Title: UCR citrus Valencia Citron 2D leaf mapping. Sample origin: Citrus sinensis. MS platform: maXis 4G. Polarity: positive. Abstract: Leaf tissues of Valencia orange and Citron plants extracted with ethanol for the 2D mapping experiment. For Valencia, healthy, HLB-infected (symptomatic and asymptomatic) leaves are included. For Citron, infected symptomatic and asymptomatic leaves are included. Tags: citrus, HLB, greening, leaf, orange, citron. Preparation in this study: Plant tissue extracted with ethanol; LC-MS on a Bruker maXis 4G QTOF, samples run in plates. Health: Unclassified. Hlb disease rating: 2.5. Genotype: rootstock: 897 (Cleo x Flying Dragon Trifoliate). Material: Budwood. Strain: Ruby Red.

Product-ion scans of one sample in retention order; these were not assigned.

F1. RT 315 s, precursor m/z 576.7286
[130.064, 244; 131.060, 39; 170.059, 36; 276.071, 34; 349.143, 141; 448.680, 38; 483.674, 36; 504.167, 36; 505.213, 55; 513.776, 36; 518.734, 44; 520.187, 45; 520.688, 36; 527.730, 36; 533.200, 46; 540.734, 57; 568.225, 43; 576.726, 999]

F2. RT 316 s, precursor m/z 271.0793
[190.118, 581; 202.078, 399; 214.057, 418; 221.019, 454; 224.934, 345; 227.037, 490; 230.244, 363; 233.010, 509; 233.040, 999; 239.998, 490; 242.925, 799; 243.160, 436; 246.047, 490; 248.953, 381; 253.908, 581; 256.267, 345; 259.078, 527; 261.054, 599]

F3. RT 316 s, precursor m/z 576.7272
[130.065, 282; 131.063, 71; 179.096, 43; 187.092, 78; 238.022, 43; 302.139, 44; 346.247, 50; 349.136, 180; 359.158, 51; 390.138, 58; 403.856, 54; 505.202, 46; 506.404, 68; 527.727, 93; 528.233, 56; 541.242, 58; 559.255, 44; 576.726, 999]

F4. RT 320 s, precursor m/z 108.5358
[87.003, 721; 96.008, 777; 98.991, 999; 99.975, 333]

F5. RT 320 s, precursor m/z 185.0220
[84.958, 181; 96.995, 275; 98.976, 205; 101.956, 268; 129.068, 228; 133.975, 220; 134.977, 260; 137.957, 220; 142.986, 747; 143.954, 189; 143.995, 220; 161.036, 999; 167.016, 181; 170.041, 330; 172.968, 291; 173.056, 252; 179.046, 212; 183.005, 181]

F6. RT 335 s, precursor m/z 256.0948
[116.994, 224; 129.071, 224; 145.091, 280; 156.965, 233; 189.044, 233; 201.053, 336; 205.054, 383; 212.067, 271; 213.070, 336; 227.071, 243; 229.049, 999; 230.052, 327; 233.063, 345; 234.941, 700; 238.086, 280; 240.954, 233; 245.994, 318; 252.949, 728]

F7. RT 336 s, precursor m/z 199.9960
[108.062, 88; 114.971, 101; 125.003, 196; 160.026, 88; 162.945, 88; 174.972, 121; 176.014, 199; 176.036, 82; 176.979, 999; 177.030, 85; 178.978, 91; 181.099, 114; 185.047, 186; 191.057, 85; 194.988, 317; 195.055, 104; 197.056, 108; 199.994, 500]

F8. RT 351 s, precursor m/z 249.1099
[121.101, 93; 150.982, 51; 172.978, 37; 184.972, 71; 191.938, 45; 194.905, 65; 206.970, 62; 208.947, 54; 228.947, 40; 249.110, 999]

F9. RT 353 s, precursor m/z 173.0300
[90.900, 154; 99.005, 85; 127.036, 46; 129.073, 104; 129.998, 85; 131.929, 77; 131.999, 173; 143.967, 61; 149.985, 96; 150.013, 999; 156.022, 77; 158.070, 65; 162.004, 77; 169.986, 69; 171.035, 77]

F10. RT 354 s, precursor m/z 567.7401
[125.984, 33; 130.062, 65; 308.028, 37; 337.108, 143; 338.110, 54; 351.366, 33; 358.163, 39; 368.110, 35; 384.270, 49; 457.197, 35; 460.706, 44; 468.795, 41; 499.931, 38; 503.202, 39; 504.066, 38; 504.214, 43; 554.816, 64; 567.743, 999]

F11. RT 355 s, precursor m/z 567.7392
[130.067, 141; 243.074, 64; 259.172, 72; 307.152, 69; 323.098, 77; 337.062, 72; 337.103, 737; 338.104, 208; 380.163, 64; 384.862, 79; 399.137, 72; 407.202, 64; 473.839, 101; 475.700, 67; 483.289, 69; 486.790, 79; 517.031, 72; 567.739, 999]

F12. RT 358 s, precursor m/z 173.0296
[88.014, 216; 99.006, 98; 111.112, 94; 122.015, 122; 132.004, 188; 150.013, 999; 150.043, 150; 151.012, 169; 151.936, 103; 152.987, 117; 153.959, 98; 156.959, 52; 170.030, 127]

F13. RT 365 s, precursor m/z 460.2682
[119.085, 999; 120.082, 101; 135.080, 307; 136.084, 82; 177.082, 67; 220.076, 41; 281.141, 106; 341.980, 43; 397.335, 46; 406.945, 46; 415.215, 474; 416.212, 229; 416.898, 40; 417.207, 44; 460.268, 410]

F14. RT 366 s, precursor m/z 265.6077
[107.084, 89; 119.084, 85; 142.997, 89; 148.047, 194; 149.033, 154; 156.045, 255; 161.093, 89; 178.058, 210; 200.022, 113; 214.958, 93; 218.052, 97; 223.021, 154; 227.085, 182; 231.936, 162; 236.083, 239; 245.094, 999; 249.950, 97; 254.099, 433]

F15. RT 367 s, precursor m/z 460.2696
[83.049, 96; 83.085, 117; 119.084, 999; 233.137, 103; 266.072, 110; 281.139, 400; 282.141, 124; 295.121, 120; 337.387, 124; 342.830, 138; 349.232, 103; 361.971, 113; 364.024, 145; 364.999, 120; 369.362, 113; 406.937, 92; 415.207, 864; 460.267, 436]

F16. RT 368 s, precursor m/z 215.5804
[81.069, 160; 110.002, 171; 128.015, 300; 135.109, 228; 137.017, 248; 145.031, 166; 159.042, 316; 161.037, 999; 163.031, 233; 170.041, 668; 173.160, 181; 174.047, 166; 175.038, 202; 177.040, 233; 186.059, 600; 193.059, 331; 195.067, 777; 204.074, 777]

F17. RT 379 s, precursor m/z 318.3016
[108.090, 96; 154.129, 117; 178.928, 130; 188.972, 117; 205.050, 117; 241.950, 110; 252.965, 103; 264.270, 134; 264.891, 165; 270.278, 206; 271.288, 103; 282.273, 161; 282.300, 100; 283.286, 124; 292.306, 96; 300.296, 130; 305.084, 124; 318.304, 999]

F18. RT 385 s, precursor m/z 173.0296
[108.983, 89; 125.986, 93; 130.042, 58; 132.006, 140; 132.921, 97; 135.045, 89; 150.013, 999; 156.961, 78; 156.980, 47; 161.038, 175; 170.042, 272]

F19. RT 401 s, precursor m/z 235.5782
[81.072, 222; 133.085, 116; 134.044, 97; 151.101, 100; 157.011, 229; 168.042, 129; 175.211, 129; 181.028, 174; 190.039, 625; 203.039, 97; 206.015, 97; 206.058, 358; 208.061, 97; 215.065, 999; 224.070, 847; 227.085, 110; 229.994, 126; 233.075, 222]

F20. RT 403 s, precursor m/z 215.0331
[131.049, 202; 131.995, 119; 136.093, 106; 152.027, 128; 154.030, 145; 155.083, 92; 157.065, 92; 159.041, 92; 161.031, 110; 165.069, 123; 170.036, 392; 179.046, 167; 184.055, 119; 193.052, 277; 194.953, 114; 195.917, 110; 202.058, 150; 215.031, 999]

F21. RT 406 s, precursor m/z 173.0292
[84.955, 88; 120.925, 74; 120.977, 88; 122.020, 81; 128.080, 84; 130.020, 70; 132.000, 338; 149.941, 106; 150.012, 999; 151.019, 70; 151.935, 60; 155.975, 60; 161.001, 98; 161.988, 88; 168.023, 98]

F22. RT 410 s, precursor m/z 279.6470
[86.079, 739; 86.096, 999; 104.107, 652; 135.919, 652; 149.016, 717; 154.125, 630; 160.063, 695; 184.073, 912; 203.943, 630; 212.018, 630; 225.032, 826; 230.926, 630; 231.933, 934; 233.929, 673; 240.079, 760; 241.019, 652; 255.941, 978; 263.947, 652]

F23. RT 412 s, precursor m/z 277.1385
[130.994, 79; 149.011, 122; 156.035, 221; 167.021, 63; 192.146, 49; 194.862, 46; 216.966, 53; 222.950, 49; 229.998, 87; 231.942, 67; 234.950, 97; 236.091, 47; 252.959, 96; 253.015, 58; 254.967, 46; 257.967, 74; 273.782, 47; 277.138, 999]

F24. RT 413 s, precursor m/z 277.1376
[84.943, 132; 130.999, 224; 156.034, 462; 211.982, 198; 215.871, 128; 216.941, 158; 216.981, 194; 229.994, 269; 233.036, 141; 234.062, 163; 234.953, 308; 245.142, 141; 252.928, 128; 252.963, 207; 253.918, 150; 270.918, 132; 275.005, 123; 277.141, 999]

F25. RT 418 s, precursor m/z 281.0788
[131.002, 469; 139.106, 408; 148.112, 530; 151.154, 714; 158.920, 449; 184.076, 918; 193.940, 856; 198.963, 489; 210.778, 571; 216.977, 469; 228.982, 408; 229.903, 489; 234.875, 510; 234.979, 754; 248.125, 897; 250.095, 550; 257.941, 999; 259.058, 510]

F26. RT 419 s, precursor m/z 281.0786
[86.097, 227; 172.029, 254; 180.953, 282; 184.073, 282; 192.144, 363; 210.964, 363; 220.152, 400; 224.101, 245; 228.983, 372; 236.016, 318; 240.111, 400; 247.025, 345; 252.128, 254; 254.883, 236; 260.911, 309; 272.076, 345; 277.927, 391; 281.077, 999]

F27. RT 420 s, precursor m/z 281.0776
[86.095, 185; 104.106, 281; 126.895, 207; 160.111, 155; 162.937, 178; 184.073, 710; 192.139, 215; 195.068, 148; 198.969, 296; 217.980, 141; 219.870, 215; 220.128, 303; 240.933, 289; 248.027, 148; 257.130, 252; 260.931, 163; 278.923, 252; 281.077, 999]

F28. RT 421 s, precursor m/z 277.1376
[131.002, 135; 156.036, 145; 160.116, 115; 173.130, 125; 213.917, 125; 216.947, 105; 217.943, 105; 229.075, 130; 234.949, 450; 235.032, 135; 243.922, 110; 248.001, 110; 252.958, 115; 261.228, 125; 266.949, 210; 275.002, 110; 275.079, 265; 277.139, 999]

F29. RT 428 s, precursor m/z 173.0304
[76.927, 94; 84.960, 132; 122.021, 81; 130.012, 174; 132.001, 306; 143.990, 51; 150.015, 999; 151.938, 102; 156.170, 132; 170.040, 289]

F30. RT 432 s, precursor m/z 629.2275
[375.079, 69; 441.166, 81; 442.187, 109; 467.166, 259; 468.174, 175; 475.173, 88; 482.148, 130; 541.213, 336; 542.219, 88; 569.201, 409; 570.198, 295; 571.205, 186; 572.200, 77; 573.220, 90; 574.224, 71; 599.196, 73; 601.232, 180; 629.222, 999]

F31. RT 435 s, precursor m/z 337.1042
[106.038, 52; 142.065, 45; 150.896, 54; 195.052, 48; 211.032, 48; 212.967, 48; 229.076, 50; 269.148, 45; 284.909, 59; 290.899, 84; 292.106, 56; 295.154, 46; 299.909, 58; 308.898, 93; 312.933, 89; 326.895, 52; 328.658, 48; 337.103, 999]

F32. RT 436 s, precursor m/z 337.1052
[119.086, 104; 170.071, 164; 223.069, 200; 229.092, 104; 232.995, 168; 253.901, 159; 264.813, 104; 281.082, 82; 285.055, 154; 291.029, 127; 292.939, 154; 295.197, 109; 296.907, 100; 312.898, 109; 326.907, 127; 329.953, 104; 335.199, 154; 337.103, 999]

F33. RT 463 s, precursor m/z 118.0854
[116.972, 51; 117.067, 107; 117.967, 102; 118.085, 999]

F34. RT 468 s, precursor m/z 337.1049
[98.983, 246; 116.993, 103; 136.932, 78; 158.967, 76; 238.025, 70; 247.981, 97; 270.878, 59; 276.915, 62; 284.877, 92; 296.902, 92; 303.052, 70; 303.127, 62; 308.893, 57; 310.917, 59; 312.932, 59; 321.892, 89; 327.176, 86; 337.108, 999]

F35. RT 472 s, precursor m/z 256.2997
[85.104, 198; 120.989, 226; 169.018, 151; 173.060, 160; 190.959, 302; 194.951, 273; 198.920, 151; 203.035, 302; 216.264, 160; 216.927, 160; 226.064, 226; 227.068, 179; 229.049, 999; 231.914, 311; 244.070, 405; 246.990, 245; 252.973, 170; 256.302, 622]

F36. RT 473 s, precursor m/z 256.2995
[84.958, 200; 125.993, 188; 181.063, 139; 189.051, 593; 201.024, 133; 202.088, 242; 205.043, 157; 212.941, 248; 216.936, 285; 217.052, 182; 218.026, 212; 226.026, 242; 227.069, 424; 229.049, 999; 234.942, 236; 244.076, 254; 252.952, 642; 253.947, 182]

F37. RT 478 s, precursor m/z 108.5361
[87.003, 743; 95.010, 794; 95.031, 999; 95.993, 819; 105.034, 948; 107.017, 692]

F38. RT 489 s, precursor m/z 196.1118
[130.999, 215; 149.012, 266; 151.108, 177; 152.028, 234; 152.956, 424; 153.005, 196; 155.087, 183; 161.036, 455; 166.990, 221; 170.023, 158; 170.045, 999; 174.973, 158; 179.044, 202; 182.050, 190; 184.049, 291; 185.038, 158; 193.062, 752; 196.112, 544]

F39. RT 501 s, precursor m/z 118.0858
[74.930, 95; 76.929, 126; 118.084, 999]

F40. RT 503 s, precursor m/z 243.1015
[79.051, 121; 155.061, 86; 172.132, 111; 188.931, 141; 189.056, 565; 197.010, 151; 200.048, 101; 200.945, 121; 201.050, 146; 201.204, 141; 218.990, 81; 219.074, 146; 228.943, 131; 229.086, 86; 230.927, 166; 231.081, 161; 233.084, 86; 243.098, 999]

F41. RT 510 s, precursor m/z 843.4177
[85.026, 122; 129.055, 113; 153.018, 440; 171.027, 190; 245.226, 97; 255.086, 106; 273.075, 999; 274.076, 234; 315.082, 144; 340.104, 80; 381.099, 97; 389.281, 157; 425.287, 135; 664.785, 88; 679.351, 139; 681.183, 84; 697.343, 137; 698.346, 86]

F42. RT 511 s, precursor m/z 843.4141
[85.028, 113; 147.043, 87; 153.018, 278; 195.027, 105; 255.083, 102; 263.240, 111; 273.073, 999; 274.075, 163; 279.229, 87; 297.076, 122; 305.249, 83; 339.083, 120; 389.270, 239; 407.278, 96; 425.289, 161; 517.320, 100; 679.347, 89; 697.363, 122]

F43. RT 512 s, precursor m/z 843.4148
[134.104, 87; 153.019, 197; 214.087, 89; 245.227, 99; 273.076, 999; 274.081, 180; 315.087, 180; 371.252, 94; 381.098, 96; 401.122, 123; 407.279, 132; 559.300, 87; 598.301, 91; 660.206, 89; 664.705, 89; 690.979, 87; 697.344, 108; 700.726, 104]

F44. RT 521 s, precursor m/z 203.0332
[79.101, 52; 131.048, 66; 135.074, 85; 147.043, 263; 148.045, 63; 159.044, 74; 162.009, 38; 163.088, 71; 174.031, 120; 175.041, 110; 180.062, 88; 186.060, 88; 187.913, 52; 187.968, 47; 191.069, 55; 203.031, 999]

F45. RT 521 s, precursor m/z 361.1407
[89.061, 135; 115.036, 94; 139.109, 90; 209.079, 94; 224.004, 161; 225.009, 176; 272.922, 154; 277.050, 101; 291.054, 90; 292.937, 94; 299.896, 173; 308.904, 113; 330.381, 94; 330.901, 240; 332.913, 161; 338.897, 98; 339.037, 203; 361.145, 999]

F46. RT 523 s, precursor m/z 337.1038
[203.027, 202; 210.900, 125; 216.039, 81; 220.913, 110; 250.862, 114; 260.955, 73; 261.270, 95; 262.086, 92; 262.887, 99; 266.904, 81; 292.875, 77; 300.294, 125; 300.907, 95; 309.886, 81; 313.129, 118; 315.859, 107; 335.191, 77; 337.102, 999]

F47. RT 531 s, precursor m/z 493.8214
[232.101, 20; 271.128, 24; 310.188, 25; 310.693, 25; 366.743, 39; 371.733, 25; 378.888, 26; 379.179, 21; 387.751, 23; 395.286, 29; 396.224, 27; 408.849, 26; 423.290, 24; 428.260, 21; 435.777, 21; 455.336, 22; 480.329, 21; 493.821, 999]

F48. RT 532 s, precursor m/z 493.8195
[214.068, 16; 229.089, 18; 255.155, 28; 269.150, 21; 316.199, 21; 316.674, 21; 324.316, 17; 350.733, 16; 353.232, 15; 381.246, 20; 385.767, 15; 423.278, 16; 423.793, 18; 430.293, 17; 465.569, 22; 479.827, 21; 480.029, 17; 493.822, 999]

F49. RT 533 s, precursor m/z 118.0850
[79.001, 86; 118.085, 999]

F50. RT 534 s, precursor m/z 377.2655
[136.009, 138; 171.062, 152; 232.932, 115; 257.102, 161; 276.897, 101; 280.042, 97; 303.127, 101; 310.910, 106; 317.891, 110; 323.085, 106; 329.895, 221; 330.372, 138; 331.865, 110; 343.350, 129; 353.949, 115; 358.859, 106; 361.363, 184; 377.270, 999]

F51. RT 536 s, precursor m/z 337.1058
[140.066, 95; 168.088, 99; 212.135, 82; 224.937, 99; 228.079, 144; 231.048, 156; 236.875, 82; 249.041, 115; 257.967, 148; 266.034, 140; 286.869, 107; 288.889, 103; 293.741, 103; 303.191, 140; 321.036, 123; 334.896, 123; 335.186, 111; 337.103, 999]

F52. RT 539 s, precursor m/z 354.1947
[109.100, 92; 189.124, 92; 191.065, 92; 215.047, 88; 236.932, 81; 272.926, 100; 276.055, 85; 285.179, 100; 286.186, 100; 290.894, 85; 293.148, 118; 303.179, 999; 326.194, 107; 331.041, 92; 331.178, 310; 332.213, 100; 335.167, 114; 352.362, 114]

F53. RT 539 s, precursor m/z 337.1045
[152.951, 81; 182.966, 115; 198.013, 77; 206.040, 73; 208.988, 81; 230.092, 119; 230.930, 108; 234.068, 100; 266.197, 142; 299.091, 73; 301.034, 85; 303.213, 169; 304.022, 73; 315.082, 115; 317.034, 96; 334.906, 77; 335.181, 77; 337.105, 999]

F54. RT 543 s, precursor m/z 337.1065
[183.948, 90; 210.917, 90; 217.872, 68; 238.938, 118; 241.233, 107; 248.915, 100; 285.357, 90; 292.077, 72; 296.334, 75; 297.134, 75; 299.902, 93; 301.003, 158; 303.800, 104; 308.916, 100; 310.901, 75; 317.089, 100; 335.219, 86; 337.106, 999]

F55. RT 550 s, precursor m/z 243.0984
[115.979, 452; 128.008, 666; 131.050, 809; 165.071, 452; 180.918, 642; 183.083, 713; 189.056, 476; 201.054, 595; 202.043, 571; 202.954, 666; 214.060, 547; 226.128, 595; 227.074, 999; 230.927, 738; 231.093, 571; 232.939, 618; 233.116, 880; 238.923, 856]

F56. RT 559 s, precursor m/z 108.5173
[86.984, 358; 87.005, 999; 95.010, 268; 104.034, 507]

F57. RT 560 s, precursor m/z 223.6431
[95.086, 89; 112.027, 149; 131.000, 192; 139.158, 142; 143.995, 92; 149.013, 448; 158.969, 96; 163.075, 121; 167.024, 270; 176.978, 107; 182.051, 100; 194.014, 107; 194.129, 135; 203.128, 252; 212.104, 124; 212.135, 999; 216.968, 107; 221.149, 366]

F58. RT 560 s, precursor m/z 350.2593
[85.097, 49; 112.030, 61; 121.033, 143; 149.011, 139; 165.089, 57; 179.191, 49; 221.956, 96; 223.046, 127; 233.138, 54; 239.230, 77; 240.157, 73; 296.208, 70; 313.209, 122; 313.272, 409; 331.213, 371; 331.284, 285; 332.220, 84; 350.260, 999]

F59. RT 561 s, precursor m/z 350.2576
[83.084, 83; 91.004, 78; 112.024, 126; 130.997, 91; 149.012, 87; 168.019, 72; 213.009, 67; 220.886, 83; 223.049, 218; 241.069, 70; 290.906, 104; 308.078, 65; 313.204, 139; 313.280, 261; 314.253, 76; 331.214, 257; 331.280, 133; 350.259, 999]

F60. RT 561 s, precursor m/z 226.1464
[86.953, 109; 95.085, 139; 117.976, 117; 131.000, 287; 133.005, 86; 143.994, 100; 147.049, 111; 149.010, 384; 162.010, 92; 165.162, 136; 167.022, 390; 175.038, 181; 187.036, 125; 189.056, 114; 203.132, 175; 208.004, 86; 212.134, 999; 213.054, 109]

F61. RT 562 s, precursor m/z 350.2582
[89.023, 129; 90.975, 153; 112.028, 212; 125.082, 159; 127.150, 170; 131.001, 147; 165.091, 165; 239.240, 458; 244.947, 141; 289.912, 135; 302.871, 129; 313.208, 182; 313.272, 200; 328.026, 159; 331.208, 241; 331.281, 182; 332.225, 159; 350.259, 999]

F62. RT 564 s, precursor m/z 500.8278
[210.149, 21; 222.128, 30; 250.162, 21; 270.168, 21; 288.696, 20; 297.700, 26; 317.695, 26; 336.728, 23; 345.231, 20; 345.717, 33; 365.232, 22; 369.205, 23; 373.749, 29; 401.781, 22; 427.268, 19; 431.292, 24; 487.834, 26; 500.830, 999]

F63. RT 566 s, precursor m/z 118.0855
[76.932, 63; 118.086, 999]

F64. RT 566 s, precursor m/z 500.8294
[195.884, 17; 247.074, 14; 257.266, 15; 285.152, 14; 326.708, 14; 331.207, 15; 345.239, 19; 356.802, 19; 365.412, 15; 375.682, 16; 378.742, 15; 384.814, 15; 414.878, 21; 430.296, 19; 486.830, 18; 487.334, 23; 498.602, 16; 500.830, 999]

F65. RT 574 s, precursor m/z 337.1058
[130.974, 89; 137.932, 106; 140.983, 93; 152.954, 85; 171.029, 110; 203.018, 85; 213.040, 85; 219.063, 106; 237.099, 119; 272.886, 119; 291.160, 110; 300.907, 93; 304.063, 110; 313.722, 157; 325.132, 110; 332.060, 85; 335.151, 85; 337.104, 999]

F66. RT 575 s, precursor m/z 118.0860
[96.941, 46; 118.086, 999]

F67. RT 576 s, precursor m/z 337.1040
[80.948, 94; 175.148, 105; 187.065, 91; 223.031, 84; 242.054, 77; 260.073, 115; 278.133, 70; 288.894, 70; 303.180, 66; 305.882, 94; 306.363, 108; 307.056, 73; 308.875, 70; 312.825, 98; 313.899, 87; 331.218, 66; 335.128, 115; 337.105, 999]

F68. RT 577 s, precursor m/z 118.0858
[104.939, 60; 118.085, 999]

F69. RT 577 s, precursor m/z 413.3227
[158.962, 91; 201.087, 103; 229.073, 107; 301.997, 91; 302.153, 95; 304.960, 107; 319.372, 99; 324.998, 99; 343.864, 95; 364.943, 119; 367.207, 95; 368.408, 87; 370.882, 111; 372.659, 111; 373.399, 99; 387.957, 95; 411.775, 95; 413.323, 999]

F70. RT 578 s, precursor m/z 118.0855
[76.933, 52; 118.086, 999]

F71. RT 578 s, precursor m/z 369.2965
[138.840, 79; 143.047, 79; 275.959, 71; 279.886, 126; 285.838, 87; 285.895, 76; 289.894, 63; 299.901, 150; 300.364, 65; 302.122, 55; 303.886, 57; 311.918, 60; 313.376, 87; 314.880, 76; 317.376, 76; 352.861, 71; 366.712, 90; 369.295, 999]

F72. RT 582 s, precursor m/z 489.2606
[117.067, 60; 185.018, 116; 187.033, 88; 219.110, 71; 231.960, 71; 233.943, 54; 280.849, 58; 284.852, 62; 289.060, 56; 300.834, 73; 331.971, 64; 337.143, 69; 373.929, 58; 397.794, 97; 398.312, 69; 414.788, 84; 426.929, 71; 489.258, 999]

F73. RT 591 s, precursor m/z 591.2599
[429.210, 19; 444.226, 16; 445.246, 18; 459.222, 22; 460.215, 16; 461.242, 24; 471.212, 18; 473.195, 16; 473.240, 57; 487.198, 18; 487.249, 91; 488.253, 51; 518.237, 24; 531.233, 24; 532.245, 32; 533.236, 21; 589.243, 45; 591.262, 999]

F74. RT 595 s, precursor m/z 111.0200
[83.057, 55; 87.001, 87; 88.005, 568; 88.025, 55; 89.004, 201; 93.008, 105; 96.002, 93; 97.010, 999; 98.006, 253; 100.017, 134; 106.014, 909; 107.013, 271; 109.016, 151; 111.023, 151]
